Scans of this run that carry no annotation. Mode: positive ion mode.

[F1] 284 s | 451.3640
133.0827	100
89.0555	90
451.3625	73
283.1742	68
177.1114	61
85.0958	19
113.1291	15
99.1118	13
169.1942	12
284.1817	11
239.1500	8
221.1394	8
257.2498	7
111.1131	6
134.0881	6
301.2717	5
97.0991	5
87.0385	4

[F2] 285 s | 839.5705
839.5693	100
837.5541	2
835.6198	1
836.6252	1

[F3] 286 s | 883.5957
883.5959	100
879.6414	2
880.6417	1
881.5774	1

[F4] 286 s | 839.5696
839.5699	100
837.5532	1
835.6166	1
836.6205	1

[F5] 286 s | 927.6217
927.6216	100
923.6677	1
924.6777	1

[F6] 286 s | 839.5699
839.5698	100
835.6170	1
836.6221	1
837.5634	1

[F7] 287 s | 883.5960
883.5955	100
879.6450	1
880.6478	1

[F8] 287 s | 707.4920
707.4910	100
705.4756	2

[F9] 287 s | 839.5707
839.5704	100
835.6191	1
836.6188	1

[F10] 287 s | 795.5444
795.5443	100
791.5972	1

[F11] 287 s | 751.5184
751.5178	100
748.5686	1

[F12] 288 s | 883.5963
883.5963	100
879.6495	1
880.6443	1

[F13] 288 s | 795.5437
795.5440	100
791.5911	1

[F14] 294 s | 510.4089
133.0831	100
89.0554	68
327.2016	63
177.1108	57
510.4084	36
85.0969	23
221.1369	15
113.1293	15
271.2634	13
315.2879	13
99.1131	12
328.2050	12
127.1451	12
283.1751	11
239.1490	10
227.2373	8
183.2106	8
117.0882	6

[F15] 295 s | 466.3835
133.0833	100
283.1753	89
89.0557	82
177.1104	52
466.3825	31
85.0964	24
113.1292	18
99.1133	15
284.1781	12
239.1484	11
221.1380	9
127.1445	9
195.1211	9
271.2655	9
183.2092	7
134.0865	7
315.2890	7
178.1160	6

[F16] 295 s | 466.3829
133.0833	100
283.1752	85
89.0556	66
177.1108	50
466.3819	30
85.0971	24
113.1288	14
284.1790	12
99.1140	11
239.1478	10
127.1451	9
221.1382	9
271.2635	9
195.1228	9
183.2095	8
178.1155	6
227.2361	6
315.2902	6

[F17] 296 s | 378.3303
195.1216	100
89.0556	46
133.0832	40
378.3321	20
85.0964	17
177.1110	14
113.1297	11
196.1260	10
99.1127	10
151.0945	9
127.1452	8
107.0671	6
271.2636	4
134.0876	3
183.2092	3

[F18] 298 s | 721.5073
721.5074	100
719.4902	1
719.4398	1

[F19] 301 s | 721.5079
721.5075	100
719.4827	1
407.1844	1
718.4737	1

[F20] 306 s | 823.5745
823.5743	100
819.5436	6
820.5422	6
821.5540	3
337.1021	3
821.4975	2
819.6101	2
369.2948	2
184.0709	1
133.0844	1
259.1701	1
820.6407	1
215.1358	1
821.4018	1
819.4257	1
437.2502	1
802.5986	1
298.1654	1

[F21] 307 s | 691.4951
691.4946	100
689.4750	8
688.4625	8
689.4150	3
451.2640	3
687.4601	2
365.1377	2
184.0713	1
151.1097	1
688.5413	1
117.0898	1
452.3046	1
371.2341	1
573.4061	1
296.1694	1
535.2975	1
355.1786	1
452.2616	1

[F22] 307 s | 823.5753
823.5757	100
819.5428	9
820.5398	6
821.5561	4
184.0733	2
451.2700	1
819.4472	1
369.2951	1
507.3701	1
820.4305	1
427.2837	1
601.4483	1
177.1217	1
370.2930	1
348.1966	1
565.4263	1
324.2318	1
512.2922	1

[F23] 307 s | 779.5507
779.5471	100
775.5171	11
776.5189	10
777.5295	6
777.4862	2
355.2863	2
356.2813	1
775.8723	1
775.6249	1
776.6099	1
776.8677	1
451.2690	1
337.1193	1
777.9921	1
133.0829	1
223.1544	1
178.1116	1
197.1975	1

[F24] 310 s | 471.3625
471.3629	100
453.3371	17
454.3428	5
425.3417	4
455.3490	4
383.3347	3
469.3330	2
426.3439	2
189.1099	2
384.3334	1
233.1554	1
171.0962	1
169.0830	1
367.3022	1
171.1163	1
367.2644	1
261.1818	1
468.3594	1

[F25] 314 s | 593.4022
411.3618	100
593.4015	66
412.3647	29
591.4273	9
413.3695	7
429.3714	7
393.3557	6
590.4345	4
591.3885	3
394.3539	2

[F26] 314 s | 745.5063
745.5070	100
743.4918	5
429.2631	3
743.7737	2
742.6199	2
742.5618	1
741.5018	1
439.2815	1
743.9459	1
741.5705	1
743.3497	1
365.1333	1
464.9429	1
377.8301	1
435.3636	1
447.2246	1
742.4691	1
557.4452	1

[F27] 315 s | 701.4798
701.4810	100
699.4624	4
697.9600	2
698.4578	1
698.5300	1
337.1096	1
698.8982	1
133.0808	1
178.1131	1
143.1029	1
89.0571	1
199.1247	1
329.3049	1
80.0519	1
697.4674	1
511.3636	1
171.1124	1
697.4221	1

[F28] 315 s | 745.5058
745.5066	100
743.5211	4
743.4851	4
337.0998	2
216.1305	2
741.4949	1
430.2653	1
741.5460	1
742.4588	1
742.5656	1
728.5388	1
429.2648	1
729.5281	1
215.1263	1
163.1160	1
411.3600	1
640.4026	1
708.9761	1

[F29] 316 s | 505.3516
505.3512	100
502.3806	12
503.3301	3
369.2961	2
187.1301	1
461.3082	1
502.8308	1
161.1295	1
225.1039	1
289.1702	1
450.2464	1
89.0546	1
297.2398	1
225.2237	1
466.3429	1
503.8370	1
101.0685	1
276.1378	1

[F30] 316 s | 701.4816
701.4816	100
699.4617	7
698.4810	2
133.0862	1
697.9590	1
168.1049	1
697.8812	1
698.5181	1
117.0886	1
698.5568	1
699.2470	1
681.4429	1
177.1125	1
698.4059	1
314.6727	1
397.3162	1
283.1363	1
347.2831	1

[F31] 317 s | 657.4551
657.4542	100
655.4364	4
654.5073	2
654.4280	1
163.0705	1
653.4338	1
653.9370	1
653.8634	1
655.3317	1
261.1207	1
654.9424	1

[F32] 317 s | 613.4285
613.4275	100
611.4084	4
610.4152	2
610.9100	1
611.4651	1
609.8951	1
610.4760	1
133.0816	1
611.3017	1
541.2294	1
611.0558	1
391.2301	1
89.0548	1
177.1112	1
595.4675	1
99.1149	1
123.1151	1

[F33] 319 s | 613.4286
613.4282	100
611.4127	5
609.9139	2
610.4138	2
610.3491	1
137.1260	1
340.2983	1
337.1036	1
413.2275	1
597.4315	1
425.2591	1
611.3402	1
357.0648	1
409.3084	1
459.4061	1
573.2581	1
146.0889	1
453.2981	1

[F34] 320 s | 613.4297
613.4294	100
611.4122	7
610.4003	3
610.4502	2
133.0822	2
317.1726	1
611.3467	1
215.1289	1
232.1296	1
611.0543	1
609.8999	1
216.1434	1
299.2083	1
609.9946	1
239.1437	1
279.2319	1
337.1049	1
415.2534	1

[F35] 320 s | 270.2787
270.2797	100
233.2255	13
122.1067	8
111.0741	7
83.0788	6
153.1277	5
109.0984	5
111.0613	5
181.1200	5
207.1438	5
251.2130	5
181.1539	4
97.0606	4
111.1132	4
141.0887	4
81.0695	4
247.2390	4
267.7358	4

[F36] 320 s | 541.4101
541.4093	100
539.3928	12
340.3203	11
538.3987	3
373.0971	3
282.1956	3
85.0976	3
189.1120	2
317.2003	2
119.0931	2
483.3479	2
307.1545	2
538.3322	2
331.2179	2
243.1857	2
539.2957	2
189.1318	2
313.2898	2

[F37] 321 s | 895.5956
895.5962	100
893.6126	30
891.6068	16
892.6028	16
894.0526	8
284.2638	7
515.2682	5
892.5359	4
893.7503	4
207.1346	4
443.3407	3
488.3295	3
525.3920	3
421.3192	3
323.1602	3
892.8101	3
131.0777	3
250.8042	3

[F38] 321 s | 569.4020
569.4012	100
301.1640	4
567.3787	4
245.1024	4
567.3027	3
185.1141	3
566.3777	3
227.0884	2
115.0724	2
269.1329	2
566.3386	2
85.0944	2
214.1364	1
334.1925	1
550.2147	1
83.0815	1
313.2087	1
566.5871	1

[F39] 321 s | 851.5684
851.5700	100
849.5844	18
848.5833	10
847.5800	10
848.4960	4
515.2650	2
506.4063	2
324.8504	2
184.0712	2
750.6611	2
523.3669	1
243.1250	1
849.3101	1
108.0822	1
304.2090	1
850.0386	1
143.0865	1
521.2772	1

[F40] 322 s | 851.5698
851.5717	100
849.5872	21
847.5735	10
848.5840	5
848.5485	4
283.2640	4
849.0592	3
323.2172	2
529.3486	2
513.3362	2
648.3832	2
587.4248	2
181.1613	2
501.3394	2
441.3361	2
284.2672	2
255.2268	2
533.3411	2

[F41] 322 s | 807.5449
807.5421	100
803.5519	13
805.5634	13
804.5507	10
805.0193	3
337.1072	2
366.1368	2
806.0277	1
481.3306	1
184.0702	1
805.9788	1
365.1451	1
726.6082	1
284.2649	1
493.3112	1
803.4484	1
215.1406	1
725.6037	1

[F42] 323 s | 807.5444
807.5440	100
805.5577	21
803.5425	20
804.5492	17
283.2631	6
337.1090	5
365.1386	4
481.3208	3
366.1461	3
804.4490	3
805.3862	3
184.0687	2
723.5724	2
326.1215	2
87.0406	2
347.2544	2
283.1701	2
337.2348	2

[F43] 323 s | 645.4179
645.4177	100
643.4706	17
643.4290	17
250.1159	11
281.1291	5
642.9341	5
117.0861	5
642.4370	4
643.5815	4
642.5123	3
337.1129	3
89.0573	3
335.2537	3
221.1093	3
283.2618	3
207.0981	2
197.1005	2
199.1311	2

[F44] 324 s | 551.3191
551.3198	100
549.3091	12
549.3783	6
449.2570	3
337.1035	2
477.2511	2
495.2541	2
413.3250	2
451.2672	2
283.2671	1
371.2141	1
450.2516	1
124.0773	1
548.3961	1
143.1048	1
237.1087	1
473.3191	1
542.3784	1

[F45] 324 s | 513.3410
513.3402	100
275.1109	8
511.3437	8
435.3678	3
455.3277	3
415.2964	2
510.8523	2
493.3444	2
369.2415	2
89.0558	1
371.2480	1
510.3247	1
511.4232	1
133.0813	1
145.1000	1
232.9238	1
299.1528	1
468.3886	1

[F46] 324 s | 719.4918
719.4914	100
716.4629	14
717.5120	12
717.4641	10
716.9622	7
715.4952	6
717.9685	2
681.4556	1
444.7578	1
715.3952	1
201.1809	1
405.2813	1
610.5414	1
89.0504	1
699.4992	1
195.1207	1
349.1843	1
413.2707	1

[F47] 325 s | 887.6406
887.6416	100
885.6291	7
885.5823	6
884.5925	5
883.5997	4
573.3990	3
883.6899	3
885.6898	2
884.5267	2
884.6957	2
869.5856	2
215.1290	1
551.3128	1
885.4445	1
278.8431	1
429.3720	1
485.3437	1
365.3452	1

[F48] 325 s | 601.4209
599.4476	100
117.0893	40
186.1231	37
598.3973	18
215.1436	15
244.1676	12
175.1268	11
135.0962	10
445.2667	10
598.8945	10
313.2002	9
97.0613	9
199.1309	9
247.1318	9
157.0987	9
223.1352	9
365.1428	8
598.4405	8

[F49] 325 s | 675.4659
675.4658	100
672.4392	18
673.4717	13
365.1373	7
672.9415	7
337.1042	5
671.4289	4
671.4767	3
673.9357	2
305.1629	1
133.0825	1
614.4095	1
333.2788	1
373.2310	1
673.3793	1
421.2527	1
419.2236	1
526.2788	1

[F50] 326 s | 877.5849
877.5853	100
559.2899	15
875.5814	14
560.2895	13
874.5751	11
873.6074	11
874.6320	7
875.5197	5
561.2906	4
874.5015	4
863.8257	3
133.0942	3
457.3571	3
731.5018	3
369.2164	2
464.3531	2
873.5112	2
187.1476	2

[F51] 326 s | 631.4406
631.4420	100
628.4123	38
629.4486	20
627.4075	5
628.9049	4
321.2430	3
335.2152	2
331.2173	2
89.0577	2
113.1294	2
133.0821	1
299.2581	1
117.0885	1
255.2300	1
215.1299	1
337.2363	1
513.3499	1
85.0985	1

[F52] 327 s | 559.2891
559.2886	100
207.1343	9
557.4056	6
557.3606	6
309.2753	5
556.4191	5
227.1651	4
165.0898	4
479.3997	3
298.1413	3
439.3396	2
267.1566	2
251.1267	2
556.3592	2
185.1141	2
249.1468	2
310.2908	2
337.2346	2

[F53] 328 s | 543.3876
543.3877	100
541.4075	15
540.3819	8
241.0363	1
309.2827	1
541.8548	1
539.4000	1
487.4118	1
299.1076	1
115.0726	1
540.8493	1
239.1561	1
248.1387	1
361.1754	1
528.3532	1
163.1108	1
177.1026	1
449.3435	1

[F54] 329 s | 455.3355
455.3354	100
453.3356	8
437.3387	7
438.3400	3
357.2448	2
452.3376	2
436.3469	2
453.3855	2
187.1492	2
123.1129	1
287.2278	1
439.3503	1
139.0729	1
231.1738	1
181.1191	1
325.2910	1
173.1194	1
247.1747	1

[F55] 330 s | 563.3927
207.1347	100
563.3904	56
298.1378	33
265.2536	30
251.1258	29
267.1577	25
207.0988	22
309.2784	19
249.1447	16
165.0879	14
247.2451	13
560.4170	12
283.2610	12
266.1527	11
561.4182	11
561.3844	9
208.1377	9
299.1414	8

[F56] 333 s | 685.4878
685.4857	100
683.4740	9
589.4272	4
349.1791	3
590.4174	3
571.4089	3
683.4188	3
682.9242	2
365.1383	2
682.5364	2
682.4303	2
682.5078	2
195.1133	2
289.1964	2
683.9188	2
203.1996	2
227.1284	2
469.3680	2

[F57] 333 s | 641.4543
641.4554	100
639.4409	6
638.5052	4
337.1054	4
639.3874	3
325.1976	3
638.4321	2
117.0852	2
108.0868	2
561.2138	2
137.1091	2
129.0889	2
638.6038	2
351.2160	2
623.4533	1
638.9135	1
215.1328	1
277.1071	1

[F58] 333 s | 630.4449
627.4402	100
215.1457	62
186.1233	59
117.0875	55
630.4468	55
628.4442	52
244.1662	51
157.1028	29
626.9157	28
157.1233	25
439.3535	23
175.1398	20
389.2555	20
447.2879	18
371.0938	17
273.1768	16
425.3762	16
563.3748	15

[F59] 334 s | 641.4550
641.4566	100
638.4300	3
337.1079	3
639.5138	3
639.4501	2
638.5899	2
325.2019	2
639.3771	2
638.9146	2
327.2169	2
481.3529	2
392.3085	2
125.0950	1
326.2007	1
639.8929	1
189.1115	1
117.0852	1
597.4459	1

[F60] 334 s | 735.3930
735.3938	100
731.5303	26
732.5254	20
733.5173	15
365.1361	5
421.3549	3
616.4559	3
615.4337	2
337.0966	2
480.2838	2
338.1080	2
618.4548	2
95.0534	2
673.4255	2
233.2324	2
655.5428	2
733.2708	2
450.2462	2

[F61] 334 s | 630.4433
627.4435	100
186.1243	68
630.4394	66
175.1305	60
117.0880	51
115.0719	47
302.2104	47
425.3806	44
233.1757	43
628.4493	43
185.1154	37
447.2877	33
189.1135	32
243.1572	29
158.1207	28
389.2527	28
439.3577	27
627.5098	25

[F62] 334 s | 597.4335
597.4350	100
595.4101	5
595.3370	4
594.3881	4
139.1104	2
595.4878	2
594.4301	2
177.1137	1
297.2630	1
335.2240	1
279.2359	1
594.4913	1
320.2336	1
298.2870	1
431.3889	1
594.8823	1
133.0864	1
579.8239	1

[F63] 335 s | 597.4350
597.4340	100
595.3460	4
595.4431	3
595.4028	3
595.8417	2
577.4686	2
133.0816	2
594.8925	2
261.1281	1
421.3494	1
594.4835	1
296.2293	1
433.2823	1
594.4473	1
495.3225	1
594.6041	1
186.1256	1
437.3257	1

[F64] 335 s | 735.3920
735.3932	100
732.5202	26
731.5230	21
733.4786	12
733.5339	9
655.5037	3
634.4501	2
615.4452	2
271.2621	2
421.3527	2
177.1106	2
393.2047	2
421.2361	2
251.1523	2
296.2671	2
365.1340	2
149.0602	2
171.1085	2

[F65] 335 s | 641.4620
641.4576	100
639.4642	10
639.4498	9
325.2020	5
638.5022	4
305.1544	4
337.1064	4
638.4208	3
637.9089	3
467.7811	3
621.4148	3
638.6310	3
443.3572	3
625.4316	3
221.1430	2
173.0802	2
117.0890	2
245.1461	2

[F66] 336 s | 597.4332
597.4327	100
595.3436	47
595.4161	7
539.2807	5
540.3030	2
594.3921	2
595.2568	2
149.0570	2
439.3566	1
135.1206	1
261.1329	1
577.4891	1
170.1196	1
594.8803	1
541.4678	1
595.4985	1
277.2142	1
156.0975	1

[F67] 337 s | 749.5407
749.5375	100
746.5427	38
745.5466	22
747.5512	20
747.5114	15
746.4744	6
393.2049	5
176.1467	4
117.0874	4
248.2415	4
233.0750	4
337.1039	4
184.0716	4
465.2288	4
180.9872	4
310.2871	3
338.1203	3
733.5001	3

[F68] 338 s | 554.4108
554.4097	100
551.6364	44
552.6335	8
551.3825	8
217.1046	6
552.2738	6
551.9041	5
552.3873	5
552.8302	4
551.3208	4
279.1230	3
271.1897	3
449.3405	2
207.1324	2
220.2122	2
275.1443	2
415.2197	2
552.3309	2

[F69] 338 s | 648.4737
337.1022	100
117.0879	39
175.1315	24
233.1744	24
137.1068	22
338.1096	17
646.4443	13
645.4408	12
645.4735	12
204.1526	10
99.0732	8
87.0378	6
278.9920	6
337.0583	6
115.0739	6
447.2879	5
291.2029	5
465.1898	5

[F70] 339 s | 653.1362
337.1037	100
338.1083	11
651.4782	8
175.1312	7
650.4553	6
117.0883	6
108.0860	6
650.5200	5
649.4518	5
244.1615	4
137.1042	4
278.9894	4
291.7238	4
215.1443	4
651.4082	3
81.0288	3
563.3800	3
505.3401	3

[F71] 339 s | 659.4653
657.4910	100
186.1222	32
117.0874	25
273.1884	22
215.1414	19
656.4767	19
244.1696	17
401.2177	16
175.1333	16
383.2088	15
213.1209	14
157.0994	13
505.3491	13
81.0259	12
101.0930	12
255.1553	10
99.0777	10
380.2423	9

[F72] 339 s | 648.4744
337.1058	100
108.0828	38
117.0892	30
175.1320	22
233.1758	18
338.1072	15
291.2142	13
645.4786	13
115.0712	12
137.1044	11
166.1266	11
204.1536	11
645.4439	10
646.4419	9
262.1967	8
646.4885	8
157.1179	7
646.3931	7

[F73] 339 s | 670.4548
670.4547	100
667.4850	27
667.7870	27
668.4438	10
668.1242	10
667.3824	6
668.7934	5
668.5168	4
365.1323	4
667.1192	4
343.3022	3
668.5759	3
453.4352	3
186.1266	3
668.8629	3
227.1267	3
522.8751	3
319.1537	3

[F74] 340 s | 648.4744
337.1050	100
117.0880	50
175.1323	35
645.4570	35
108.0818	34
233.1727	33
166.1275	23
137.1034	21
157.1205	19
204.1558	16
291.2150	16
646.4537	15
115.0711	15
99.0779	14
338.1080	12
309.2275	11
234.1828	9
351.2207	8

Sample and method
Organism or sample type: Homo sapiens
Mass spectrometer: maXis
Clinical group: healthy
Material: skin
Dataset: DrugMetabolism
Keywords: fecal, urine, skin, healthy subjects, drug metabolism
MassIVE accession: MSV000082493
